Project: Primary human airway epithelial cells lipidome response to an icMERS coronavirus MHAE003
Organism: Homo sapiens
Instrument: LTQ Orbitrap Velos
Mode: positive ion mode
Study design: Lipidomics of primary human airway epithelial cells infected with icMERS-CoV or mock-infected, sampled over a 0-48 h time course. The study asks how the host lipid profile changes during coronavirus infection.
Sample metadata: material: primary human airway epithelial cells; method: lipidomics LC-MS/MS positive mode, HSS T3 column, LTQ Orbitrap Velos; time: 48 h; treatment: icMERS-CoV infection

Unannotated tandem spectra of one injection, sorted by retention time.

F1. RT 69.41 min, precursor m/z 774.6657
(580.8630, 100) (757.0248, 24) (756.0685, 14) (589.8700, 4) (184.2114, 3)
(581.5939, 3)

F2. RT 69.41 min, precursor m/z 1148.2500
(581.8292, 100) (567.8412, 97) (582.8362, 52) (566.8069, 52) (580.8318, 50)
(568.8158, 49) (583.6451, 2) (569.7664, 2)

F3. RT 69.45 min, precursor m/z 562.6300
(324.7064, 100) (296.7008, 82) (325.7500, 50) (352.7605, 47) (297.6786, 40)
(312.7434, 29) (353.8990, 26) (340.7276, 15) (522.9798, 15) (285.7635, 11)
(310.7034, 10) (338.8160, 10) (313.7538, 6) (341.7458, 5) (354.7910, 5)
(326.8751, 5) (311.9470, 4) (547.2244, 3)

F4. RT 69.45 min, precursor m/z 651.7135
(295.2997, 100) (324.3343, 88) (323.3310, 84) (296.3029, 80) (633.6735, 69)
(267.2679, 9) (352.3699, 6) (351.3616, 6) (357.3918, 6) (268.2713, 6)
(300.3266, 6) (356.3904, 5) (95.0857, 5) (329.3617, 4) (109.1015, 4)
(328.3557, 4) (301.3302, 4) (562.6274, 4)

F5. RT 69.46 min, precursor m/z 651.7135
(633.8935, 100) (296.3599, 39) (632.9144, 24) (634.8892, 7) (605.9482, 4)
(591.9082, 4) (623.9449, 4) (595.6727, 3) (593.6555, 2)

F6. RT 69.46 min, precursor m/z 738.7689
(720.8922, 100) (607.9483, 57) (721.9178, 46) (580.9343, 38) (703.6626, 30)
(681.0006, 28) (683.0403, 17) (656.0668, 15) (676.1213, 14) (606.9567, 13)
(674.0468, 12) (640.8551, 10) (683.9735, 10) (685.9812, 10) (704.8219, 10)
(581.9482, 9) (654.3873, 7) (589.7257, 7)

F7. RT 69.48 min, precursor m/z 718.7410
(701.9662, 100) (701.0260, 50) (577.7238, 23) (699.9938, 15) (662.9470, 12)
(661.9216, 11) (684.0227, 10) (687.0724, 6) (184.0695, 3) (682.9528, 3)
(673.0518, 3) (702.8979, 3) (691.1229, 3) (659.0677, 3) (660.3220, 2)
(574.8978, 2) (575.9480, 2) (686.1162, 2)

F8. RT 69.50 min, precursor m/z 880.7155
(863.0887, 100) (862.1494, 49) (599.7510, 43) (600.8475, 37) (597.8212, 31)
(846.1553, 25) (864.0814, 22) (611.9045, 21) (825.0632, 21) (598.9169, 12)
(824.1594, 10) (836.1118, 9) (823.0492, 9) (579.8596, 9) (821.9817, 9)
(795.8383, 8) (547.7162, 8) (543.7870, 8)

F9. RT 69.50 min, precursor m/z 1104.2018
(580.6389, 100) (524.5759, 89) (552.6071, 29) (296.3321, 3)

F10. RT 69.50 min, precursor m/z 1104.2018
(580.8454, 100) (524.7593, 76) (552.7914, 29) (525.4836, 3)

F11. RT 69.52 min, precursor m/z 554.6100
(554.6153, 100) (297.3351, 43) (296.3317, 34) (535.6014, 23) (536.6049, 6)
(301.3298, 5) (298.3384, 5) (300.3262, 4)

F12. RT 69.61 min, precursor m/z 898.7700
(184.0732, 100) (601.5097, 14) (600.5072, 11) (95.0856, 5) (109.1013, 4)
(599.5032, 3) (123.1173, 2) (124.9997, 2) (121.1007, 2)

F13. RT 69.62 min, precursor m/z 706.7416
(671.9136, 100) (689.9410, 31) (688.9993, 30) (653.9460, 13) (687.9822, 8)
(184.2009, 4) (622.8732, 4) (672.8804, 3) (632.9677, 3) (660.8309, 2)
(649.0054, 2)

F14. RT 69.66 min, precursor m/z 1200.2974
(621.8390, 100) (613.8021, 75) (580.8491, 66) (620.9636, 42) (614.7844, 41)
(1183.5863, 31) (581.9237, 29) (596.6212, 27) (639.7543, 26) (622.5359, 19)
(641.8291, 19) (640.6602, 16) (1141.5010, 16) (1127.7627, 14) (961.2113, 13)
(603.8531, 11) (612.6975, 10) (598.7440, 10)

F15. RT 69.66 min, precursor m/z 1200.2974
(620.8225, 100) (580.8105, 56) (613.7648, 46) (639.7867, 32) (597.6668, 17)
(596.7829, 11) (638.7348, 11) (1140.4244, 11) (595.6279, 9) (641.9583, 8)
(626.1073, 8) (1183.6368, 8) (602.9355, 8) (621.6757, 6) (614.8007, 6)
(586.6912, 6) (1182.5994, 6) (1110.4441, 6)

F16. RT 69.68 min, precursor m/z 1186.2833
(606.6538, 100) (580.6390, 92) (296.3310, 10) (352.3933, 9) (562.6281, 7)
(588.6441, 6) (324.3624, 6) (294.3152, 5) (581.6411, 4) (350.3782, 4)
(268.2990, 3) (605.6433, 3) (604.6331, 2)

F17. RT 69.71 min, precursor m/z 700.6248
(683.8468, 100) (582.8690, 57) (583.8723, 28) (683.1025, 19) (581.8436, 18)
(681.9930, 7) (642.6631, 3) (580.7964, 3)

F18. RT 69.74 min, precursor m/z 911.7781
(894.1927, 100) (893.1819, 34) (852.0923, 20) (895.0580, 17) (854.0472, 17)
(876.1128, 14) (388.4601, 13) (864.9011, 11) (856.0105, 10) (822.0463, 7)
(629.8453, 7) (848.7241, 7) (853.1002, 7) (855.1466, 6) (866.1566, 6)
(838.1427, 5) (836.1178, 5) (878.4004, 4)

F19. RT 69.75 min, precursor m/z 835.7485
(723.5837, 100) (779.6466, 94) (541.3773, 10) (667.5204, 9) (513.3471, 8)
(583.4303, 8) (485.3211, 8) (555.3968, 8) (569.4098, 7) (527.3624, 6)
(499.3317, 6) (611.4564, 5) (816.8881, 5) (525.4680, 4) (639.4897, 4)
(597.4469, 4) (563.4855, 4) (457.2837, 4)

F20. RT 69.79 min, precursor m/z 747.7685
(184.0732, 100) (185.0767, 10) (123.1165, 7) (729.7667, 6) (606.5455, 6)
(551.5690, 5) (109.1009, 5) (97.1008, 4) (95.0857, 4) (111.1178, 3)
(677.8301, 3) (537.6157, 3) (138.1212, 2) (658.9315, 2) (514.7106, 2)
(308.3730, 2) (696.7955, 2) (255.0519, 2)

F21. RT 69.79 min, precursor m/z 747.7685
(729.9988, 100) (606.7063, 28) (184.1117, 13) (730.9341, 11) (691.9064, 7)
(712.0497, 6) (720.0652, 6) (553.8903, 4) (728.9542, 4) (550.8474, 4)
(551.8531, 4) (407.6613, 3) (689.9956, 3) (185.0767, 3) (673.9213, 3)
(691.1923, 3) (716.0399, 3) (703.0210, 3)

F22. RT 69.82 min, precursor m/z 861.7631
(845.0382, 100) (844.0614, 73) (805.9784, 31) (575.7679, 30) (563.6832, 30)
(562.7418, 27) (843.1169, 25) (590.7706, 24) (564.7842, 21) (826.1414, 20)
(604.8024, 19) (589.7342, 17) (536.9592, 13) (561.7197, 13) (801.9700, 12)
(578.6731, 11) (827.0912, 11) (560.7574, 11)

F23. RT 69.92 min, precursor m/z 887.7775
(870.1342, 100) (871.0399, 62) (869.1946, 56) (633.8470, 22) (852.2720, 19)
(828.0977, 16) (814.0878, 15) (631.8689, 14) (605.7512, 13) (853.0687, 11)
(603.8583, 11) (586.8998, 10) (842.1038, 10) (590.9244, 10) (587.7437, 9)
(770.1851, 9) (856.2107, 9) (832.0291, 9)

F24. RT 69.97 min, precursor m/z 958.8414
(941.2528, 100) (942.2544, 44) (940.2780, 31) (924.2478, 18) (637.8306, 18)
(901.2543, 12) (898.2383, 12) (903.1990, 10) (899.2249, 8) (659.8526, 7)
(925.4331, 7) (635.8823, 6) (923.3239, 6) (689.7793, 6) (926.1506, 6)
(902.1814, 5) (607.8522, 5) (730.0234, 5)

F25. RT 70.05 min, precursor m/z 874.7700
(858.0416, 100) (575.7404, 61) (577.7487, 58) (576.7340, 55) (603.7733, 54)
(574.7278, 45) (602.7560, 42) (573.7188, 15) (840.0665, 14) (601.7545, 13)
(857.1045, 12) (549.7001, 7) (548.6791, 5) (604.7489, 5) (605.8420, 4)
(547.8805, 3) (550.7293, 3) (578.7784, 2)

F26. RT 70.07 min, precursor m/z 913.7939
(184.0736, 100) (509.5834, 25) (873.8007, 19) (816.8699, 16) (415.3488, 16)
(225.1366, 15) (94.9412, 14) (105.0622, 13)

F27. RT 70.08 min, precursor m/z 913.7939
(896.2489, 100) (895.2255, 51) (897.1445, 19) (854.1606, 13) (855.2175, 11)
(856.2330, 10) (878.1561, 9) (858.1915, 9) (633.8915, 9) (857.2751, 8)
(631.7933, 7) (603.8857, 6) (868.4280, 6) (801.8817, 5) (657.8779, 5)
(630.8784, 5) (770.8500, 4) (839.2073, 4)

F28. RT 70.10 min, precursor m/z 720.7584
(703.9602, 100) (703.1033, 50) (685.9863, 27) (701.9391, 14) (493.5958, 5)
(451.7135, 4) (662.8579, 4) (465.6613, 4) (579.8655, 4) (664.8422, 4)
(647.9398, 3) (619.8860, 3) (535.8319, 3) (577.7361, 3) (183.9740, 3)
(521.7411, 3) (663.8558, 3) (684.9393, 3)

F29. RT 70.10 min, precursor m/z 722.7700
(705.9222, 100) (687.9575, 41) (704.9601, 40) (669.8730, 16) (704.0785, 11)
(647.8469, 10) (686.9951, 7) (647.0205, 4) (664.8400, 3) (662.9528, 3)
(667.0076, 2) (663.9181, 2) (368.7126, 2)

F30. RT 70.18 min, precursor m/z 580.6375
(562.8851, 100) (563.8715, 68)
